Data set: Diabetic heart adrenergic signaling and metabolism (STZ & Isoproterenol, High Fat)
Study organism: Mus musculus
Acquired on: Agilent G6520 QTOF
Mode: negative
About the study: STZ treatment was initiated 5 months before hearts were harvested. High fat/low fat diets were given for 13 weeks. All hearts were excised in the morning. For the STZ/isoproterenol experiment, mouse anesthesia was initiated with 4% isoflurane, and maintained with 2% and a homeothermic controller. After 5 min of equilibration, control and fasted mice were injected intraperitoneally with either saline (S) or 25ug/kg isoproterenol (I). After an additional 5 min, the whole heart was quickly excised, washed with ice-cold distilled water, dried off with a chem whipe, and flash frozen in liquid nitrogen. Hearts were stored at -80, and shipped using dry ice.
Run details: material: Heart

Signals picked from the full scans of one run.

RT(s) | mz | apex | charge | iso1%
8 | 176.896 | 1.1e3 | - | -
10 | 286.914 | 9.3e2 | - | -
11 | 465.136 | 7.2e2 | - | -
14 | 193.054 | 6.4e2 | - | -
15 | 330.923 | 7.5e2 | - | -
17 | 195.810 | 6.5e2 | - | -
18 | 233.043 | 1.0e3 | - | -
18 | 259.924 | 7.2e2 | - | -
19 | 316.882 | 1.0e3 | - | -
19 | 330.976 | 6.3e2 | - | -
19 | 193.057 | 6.3e2 | - | -
20 | 691.975 | 7.4e2 | - | -
21 | 286.911 | 1.1e3 | - | -
24 | 406.155 | 6.3e2 | - | -
28 | 176.900 | 9.9e2 | - | -
28 | 318.884 | 6.6e2 | - | -
29 | 889.966 | 6.3e2 | - | -
29 | 318.880 | 6.1e2 | - | -
30 | 263.007 | 7.3e2 | - | -
30 | 209.068 | 6.0e2 | - | -
31 | 465.130 | 7.7e2 | - | -
32 | 367.245 | 8.9e2 | - | -
33 | 249.040 | 7.1e2 | - | -
34 | 162.840 | 6.0e2 | - | -
35 | 173.957 | 6.2e2 | - | -
37 | 336.898 | 8.3e2 | - | -
38 | 176.896 | 1.2e3 | - | -
38 | 259.924 | 6.6e2 | - | -
40 | 171.139 | 6.1e2 | - | -
41 | 599.233 | 1.1e3 | - | -
41 | 465.139 | 7.6e2 | - | -
41 | 389.309 | 6.9e2 | - | -
42 | 173.960 | 6.0e2 | - | -
42 | 130.993 | 5.9e2 | - | -
43 | 199.804 | 7.7e2 | - | -
43 | 260.920 | 7.2e2 | - | -
45 | 176.899 | 9.8e2 | - | -
45 | 233.046 | 9.7e2 | - | -
45 | 284.265 | 6.1e2 | - | -
47 | 637.214 | 6.3e2 | - | -
48 | 249.037 | 7.4e2 | - | -
48 | 700.499 | 6.2e2 | - | -
50 | 330.976 | 6.5e2 | - | -
50 | 162.842 | 6.2e2 | - | -
51 | 325.030 | 9.1e2 | - | -
51 | 330.921 | 8.0e2 | - | -
51 | 329.288 | 6.3e2 | - | -
51 | 645.458 | 6.2e2 | - | -
52 | 285.102 | 1.3e3 | - | -
52 | 280.985 | 6.9e2 | - | -
54 | 256.237 | 6.9e2 | - | -
56 | 289.059 | 1.4e3 | - | -
56 | 230.987 | 6.8e2 | - | -
56 | 135.896 | 5.9e2 | - | -
57 | 285.098 | 1.6e3 | - | -
57 | 325.028 | 8.6e2 | - | -
59 | 233.043 | 1.1e3 | - | -
60 | 367.247 | 7.5e2 | - | -
61 | 603.961 | 7.2e2 | - | -
61 | 345.097 | 6.3e2 | - | -
62 | 745.923 | 7.0e2 | - | -
64 | 711.937 | 8.3e2 | - | -
65 | 210.934 | 7.6e2 | - | -
66 | 691.976 | 7.8e2 | - | -
66 | 330.922 | 7.0e2 | - | -
66 | 235.000 | 6.8e2 | - | -
67 | 889.963 | 6.6e2 | - | -
69 | 637.213 | 6.8e2 | - | -
70 | 599.526 | 1.4e3 | - | -
70 | 336.898 | 7.4e2 | - | -
70 | 135.896 | 6.8e2 | - | -
70 | 407.157 | 6.7e2 | - | -
70 | 330.977 | 6.4e2 | - | -
71 | 248.974 | 1.2e3 | - | -
71 | 430.975 | 6.6e2 | - | -
71 | 724.501 | 6.4e2 | 1 | 43
72 | 259.921 | 7.2e2 | - | -
72 | 199.806 | 6.4e2 | - | -
73 | 249.037 | 1.0e3 | - | -
73 | 645.459 | 6.5e2 | - | -
74 | 233.045 | 1.3e3 | - | -
74 | 111.002 | 6.4e2 | - | -
74 | 249.033 | 6.0e2 | - | -
75 | 198.953 | 9.1e2 | - | -
76 | 116.962 | 1.3e3 | - | -
77 | 285.100 | 1.5e3 | - | -
77 | 289.061 | 1.4e3 | - | -
77 | 442.136 | 1.1e3 | - | -
77 | 265.148 | 9.8e2 | - | -
78 | 176.897 | 1.1e3 | - | -
78 | 330.923 | 6.0e2 | - | -
78 | 241.216 | 5.9e2 | - | -
80 | 141.018 | 9.7e2 | - | -
81 | 465.132 | 1.1e3 | - | -
82 | 645.466 | 7.4e2 | - | -
82 | 284.270 | 5.9e2 | - | -
83 | 637.207 | 8.5e2 | - | -
83 | 872.625 | 6.4e2 | - | -
83 | 259.922 | 6.2e2 | - | -
84 | 177.042 | 9.5e2 | - | -
84 | 991.958 | 9.1e2 | - | -
85 | 406.159 | 1.4e3 | - | -
85 | 601.525 | 9.2e2 | - | -
86 | 233.001 | 1.2e3 | - | -
87 | 257.924 | 1.0e3 | - | -
87 | 146.029 | 8.1e2 | - | -
87 | 330.917 | 6.9e2 | - | -
87 | 193.055 | 6.4e2 | - | -
87 | 291.096 | 6.3e2 | - | -
89 | 196.904 | 7.5e2 | - | -
89 | 156.948 | 6.9e2 | - | -
89 | 120.037 | 6.5e2 | - | -
90 | 316.880 | 9.8e2 | - | -
91 | 442.136 | 1.2e3 | - | -
91 | 271.100 | 1.2e3 | - | -
91 | 380.976 | 6.1e2 | - | -
92 | 389.309 | 7.6e2 | - | -
92 | 263.006 | 6.5e2 | - | -
92 | 284.266 | 6.4e2 | - | -
93 | 621.326 | 7.9e2 | - | -
94 | 699.498 | 9.7e2 | - | -
95 | 422.228 | 7.9e2 | - | -
95 | 336.900 | 7.2e2 | - | -
95 | 157.123 | 6.7e2 | - | -
96 | 613.899 | 6.4e2 | - | -
97 | 519.113 | 6.8e2 | - | -
98 | 502.249 | 1.5e3 | - | -
98 | 445.215 | 8.2e2 | - | -
98 | 138.942 | 7.1e2 | - | -
98 | 619.322 | 6.5e2 | - | -
98 | 769.373 | 6.0e2 | - | -
99 | 275.106 | 1.3e3 | - | -
99 | 318.151 | 9.6e2 | - | -
99 | 174.061 | 9.6e2 | - | -
99 | 415.175 | 9.1e2 | - | -
99 | 291.104 | 8.7e2 | - | -
99 | 516.265 | 8.5e2 | - | -
99 | 607.369 | 8.2e2 | - | -
99 | 202.055 | 7.5e2 | - | -
99 | 697.352 | 7.5e2 | - | -
99 | 757.391 | 6.0e2 | - | -
99 | 755.394 | 6.0e2 | - | -
100 | 317.099 | 1.4e3 | - | -
100 | 472.246 | 1.4e3 | - | -
100 | 160.842 | 1.3e3 | - | -
100 | 488.247 | 1.2e3 | - | -
100 | 431.182 | 1.2e3 | - | -
100 | 486.246 | 1.2e3 | - | -
100 | 316.066 | 1.1e3 | - | -
100 | 689.355 | 1.0e3 | - | -
100 | 372.134 | 1.0e3 | - | -
100 | 543.284 | 9.8e2 | - | -
100 | 459.301 | 8.9e2 | - | -
100 | 253.023 | 7.9e2 | - | -
100 | 360.140 | 7.9e2 | - | -
100 | 505.265 | 7.8e2 | - | -
100 | 193.058 | 7.5e2 | - | -
100 | 661.362 | 7.4e2 | - | -
100 | 462.255 | 7.1e2 | - | -
100 | 484.240 | 7.0e2 | - | -
100 | 617.348 | 6.8e2 | - | -
100 | 679.341 | 6.4e2 | - | -
100 | 709.353 | 6.2e2 | - | -
100 | 499.263 | 6.1e2 | - | -
100 | 450.106 | 5.9e2 | - | -
101 | 461.274 | 1.6e3 | - | -
101 | 407.279 | 1.2e3 | - | -
101 | 529.283 | 1.1e3 | - | -
101 | 136.934 | 9.8e2 | - | -
101 | 514.256 | 8.8e2 | - | -
101 | 448.259 | 8.6e2 | - | -
101 | 530.275 | 8.3e2 | - | -
101 | 500.247 | 8.3e2 | - | -
101 | 192.070 | 8.2e2 | - | -
101 | 753.374 | 7.6e2 | - | -
101 | 404.135 | 7.0e2 | - | -
101 | 701.359 | 6.5e2 | - | -
101 | 304.171 | 6.3e2 | - | -
102 | 402.143 | 1.4e3 | - | -
102 | 503.267 | 1.4e3 | - | -
102 | 246.900 | 1.3e3 | - | -
102 | 390.131 | 1.2e3 | - | -
102 | 288.071 | 1.2e3 | - | -
102 | 180.929 | 1.1e3 | - | -
102 | 463.265 | 9.5e2 | - | -
102 | 288.907 | 9.3e2 | - | -
102 | 699.370 | 9.3e2 | - | -
102 | 361.195 | 8.3e2 | - | -
102 | 519.265 | 7.7e2 | - | -
102 | 373.129 | 7.3e2 | - | -
102 | 643.349 | 7.2e2 | - | -
102 | 665.341 | 7.1e2 | - | -
102 | 238.885 | 6.7e2 | - | -
102 | 261.129 | 6.5e2 | - | -
102 | 535.250 | 6.5e2 | - | -
103 | 422.114 | 1.0e3 | - | -
103 | 176.984 | 8.8e2 | - | -
103 | 498.253 | 6.9e2 | - | -
103 | 635.340 | 6.8e2 | - | -
103 | 238.890 | 6.3e2 | - | -
104 | 304.065 | 9.6e2 | - | -
104 | 471.243 | 8.2e2 | - | -
104 | 581.356 | 7.4e2 | - | -
104 | 319.088 | 7.3e2 | - | -
104 | 210.933 | 6.8e2 | - | -
105 | 194.908 | 1.2e3 | - | -
105 | 228.933 | 1.1e3 | - | -
105 | 449.283 | 9.4e2 | - | -
105 | 711.348 | 7.1e2 | - | -
105 | 204.915 | 6.7e2 | - | -
106 | 198.895 | 1.3e3 | - | -
106 | 467.211 | 6.4e2 | - | -
106 | 677.335 | 6.4e2 | - | -
107 | 200.890 | 7.5e2 | - | -
108 | 164.979 | 7.5e2 | - | -
108 | 491.265 | 6.2e2 | - | -
109 | 199.806 | 1.4e3 | - | -
109 | 162.840 | 1.3e3 | - | -
110 | 625.307 | 6.0e2 | - | -
111 | 435.276 | 8.7e2 | - | -
111 | 525.256 | 6.3e2 | - | -
112 | 503.258 | 1.2e3 | - | -
112 | 418.264 | 8.1e2 | - | -
112 | 665.331 | 7.5e2 | - | -
112 | 246.940 | 7.1e2 | - | -
112 | 653.324 | 6.1e2 | - | -
113 | 428.338 | 1.6e3 | - | -
113 | 495.231 | 7.9e2 | - | -
113 | 436.282 | 7.8e2 | - | -
113 | 571.249 | 7.5e2 | - | -
113 | 727.361 | 7.1e2 | - | -
113 | 695.326 | 7.1e2 | - | -
113 | 685.334 | 7.1e2 | - | -
113 | 789.370 | 6.5e2 | - | -
113 | 755.365 | 6.3e2 | - | -
113 | 607.347 | 6.0e2 | - | -
114 | 489.270 | 1.6e3 | - | -
114 | 368.317 | 1.3e3 | - | -
114 | 527.245 | 1.2e3 | - | -
114 | 545.243 | 1.1e3 | - | -
114 | 639.315 | 1.0e3 | - | -
114 | 673.339 | 9.7e2 | 1 | 46
114 | 597.276 | 8.7e2 | - | -
114 | 657.312 | 8.5e2 | - | -
114 | 625.322 | 8.3e2 | - | -
114 | 420.286 | 7.9e2 | - | -
114 | 429.191 | 7.3e2 | - | -
114 | 427.176 | 7.2e2 | - | -
114 | 681.334 | 7.0e2 | - | -
114 | 687.323 | 7.0e2 | - | -
114 | 474.237 | 6.7e2 | - | -
114 | 507.253 | 6.7e2 | - | -
114 | 870.630 | 6.1e2 | - | -
115 | 113.063 | 1.6e3 | - | -
115 | 543.245 | 1.5e3 | - | -
115 | 573.243 | 1.1e3 | - | -
115 | 497.224 | 9.2e2 | - | -
115 | 421.215 | 8.7e2 | - | -
115 | 434.289 | 8.2e2 | - | -
115 | 701.333 | 7.7e2 | - | -
115 | 549.284 | 7.4e2 | - | -
115 | 481.214 | 7.2e2 | - | -
115 | 729.359 | 6.9e2 | - | -
115 | 600.266 | 6.6e2 | - | -
115 | 717.341 | 6.4e2 | - | -
116 | 499.212 | 1.2e3 | - | -
116 | 473.244 | 1.0e3 | - | -
116 | 373.184 | 1.0e3 | - | -
116 | 561.259 | 1.0e3 | - | -
116 | 517.259 | 9.9e2 | - | -
116 | 483.223 | 9.7e2 | - | -
116 | 641.303 | 8.8e2 | - | -
116 | 129.091 | 8.7e2 | - | -
116 | 671.325 | 8.5e2 | - | -
116 | 567.280 | 8.0e2 | - | -
116 | 429.336 | 8.0e2 | - | -
116 | 669.329 | 8.0e2 | - | -
116 | 731.345 | 7.7e2 | - | -
116 | 619.296 | 7.4e2 | - | -
116 | 442.138 | 7.1e2 | - | -
116 | 227.200 | 7.0e2 | - | -
116 | 695.339 | 6.7e2 | - | -
116 | 691.975 | 6.4e2 | - | -
116 | 306.282 | 6.4e2 | - | -
116 | 645.303 | 6.1e2 | - | -
117 | 583.292 | 1.3e3 | - | -
117 | 601.271 | 1.3e3 | - | -
117 | 461.264 | 1.2e3 | - | -
117 | 557.249 | 1.1e3 | - | -
117 | 483.212 | 1.1e3 | - | -
117 | 615.279 | 1.1e3 | - | -
117 | 405.295 | 1.0e3 | - | -
117 | 519.249 | 8.9e2 | - | -
117 | 631.284 | 8.4e2 | - | -
117 | 364.283 | 8.3e2 | - | -
117 | 715.338 | 8.2e2 | - | -
117 | 653.315 | 8.0e2 | - | -
117 | 581.365 | 7.8e2 | - | -
117 | 278.152 | 7.6e2 | - | -
117 | 553.252 | 7.5e2 | - | -
117 | 537.263 | 7.0e2 | - | -
117 | 333.159 | 6.3e2 | - | -
118 | 493.243 | 1.3e3 | - | -
118 | 583.306 | 1.3e3 | 1 | 51
118 | 693.972 | 1.0e3 | - | -
118 | 435.178 | 1.0e3 | - | -
118 | 659.306 | 1.0e3 | - | -
118 | 439.174 | 9.3e2 | - | -
118 | 351.310 | 9.1e2 | - | -
118 | 635.333 | 9.0e2 | - | -
118 | 523.259 | 8.7e2 | - | -
118 | 436.276 | 8.5e2 | - | -
118 | 665.339 | 7.4e2 | - | -
119 | 529.253 | 9.6e2 | - | -
119 | 445.214 | 9.2e2 | - | -
119 | 481.219 | 8.9e2 | - | -
119 | 513.259 | 8.7e2 | - | -
119 | 547.268 | 8.2e2 | - | -
119 | 470.251 | 8.2e2 | - | -
119 | 569.261 | 8.1e2 | - | -
119 | 449.244 | 8.0e2 | - | -
119 | 663.338 | 7.9e2 | - | -
119 | 563.294 | 7.4e2 | - | -
119 | 627.304 | 7.3e2 | - | -
119 | 577.275 | 7.3e2 | - | -
119 | 629.309 | 6.8e2 | - | -
120 | 541.247 | 1.2e3 | - | -
120 | 469.215 | 1.1e3 | - | -
120 | 346.280 | 8.5e2 | - | -
120 | 729.348 | 8.3e2 | - | -
120 | 241.101 | 7.7e2 | - | -
120 | 509.245 | 7.7e2 | - | -
120 | 257.237 | 7.5e2 | - | -
120 | 691.315 | 7.4e2 | - | -
120 | 679.339 | 7.3e2 | - | -
120 | 713.346 | 7.3e2 | - | -
121 | 447.230 | 1.3e3 | - | -
121 | 389.187 | 1.2e3 | - | -
121 | 365.244 | 1.1e3 | - | -
121 | 655.324 | 1.0e3 | - | -
121 | 391.200 | 1.0e3 | - | -
121 | 471.218 | 9.6e2 | - | -
121 | 555.256 | 7.8e2 | - | -
121 | 625.303 | 7.6e2 | - | -
121 | 455.205 | 7.2e2 | - | -
121 | 224.156 | 6.6e2 | - | -
121 | 423.192 | 6.5e2 | - | -
122 | 491.252 | 1.1e3 | - | -
122 | 225.142 | 1.1e3 | - | -
122 | 657.302 | 1.0e3 | 1 | 48
122 | 473.237 | 9.5e2 | - | -
122 | 463.225 | 9.5e2 | - | -
122 | 870.617 | 9.5e2 | - | -
122 | 357.932 | 9.4e2 | - | -
122 | 579.288 | 7.3e2 | - | -
123 | 113.060 | 1.5e3 | - | -
123 | 155.071 | 1.2e3 | - | -
123 | 705.992 | 7.6e2 | - | -
123 | 76.970 | 6.8e2 | - | -
123 | 607.321 | 6.8e2 | - | -
123 | 97.067 | 6.4e2 | - | -
123 | 139.076 | 6.3e2 | - | -
124 | 256.093 | 1.2e3 | - | -
124 | 603.962 | 1.2e3 | - | -
124 | 404.295 | 8.3e2 | - | -
124 | 519.256 | 6.8e2 | - | -
125 | 998.018 | 1.2e3 | - | -
125 | 399.192 | 7.8e2 | - | -
125 | 793.325 | 7.6e2 | - | -
125 | 111.045 | 7.2e2 | - | -
125 | 469.942 | 6.5e2 | - | -
126 | 123.012 | 1.4e3 | - | -
126 | 424.342 | 1.0e3 | - | -
126 | 401.209 | 6.6e2 | - | -
127 | 330.291 | 9.7e2 | - | -
127 | 271.106 | 9.3e2 | - | -
127 | 113.025 | 8.1e2 | - | -
127 | 511.253 | 7.4e2 | - | -
128 | 286.104 | 1.4e3 | - | -
128 | 715.611 | 1.2e3 | - | -
128 | 299.038 | 1.1e3 | - | -
128 | 121.040 | 1.1e3 | - | -
128 | 533.389 | 1.1e3 | - | -
128 | 701.590 | 1.1e3 | - | -
128 | 412.342 | 8.7e2 | - | -
129 | 575.363 | 1.4e3 | - | -
129 | 471.236 | 1.2e3 | - | -
129 | 457.221 | 1.2e3 | 1 | 38
129 | 421.218 | 1.1e3 | - | -
129 | 496.255 | 1.1e3 | - | -
129 | 371.066 | 1.0e3 | - | -
129 | 212.085 | 8.4e2 | - | -
130 | 266.805 | 1.3e3 | - | -
130 | 94.926 | 1.3e3 | - | -
130 | 557.448 | 1.1e3 | - | -
130 | 270.798 | 1.0e3 | - | -
130 | 150.887 | 1.0e3 | - | -
130 | 152.884 | 8.4e2 | - | -
131 | 92.929 | 1.5e3 | - | -
131 | 332.916 | 8.7e2 | - | -
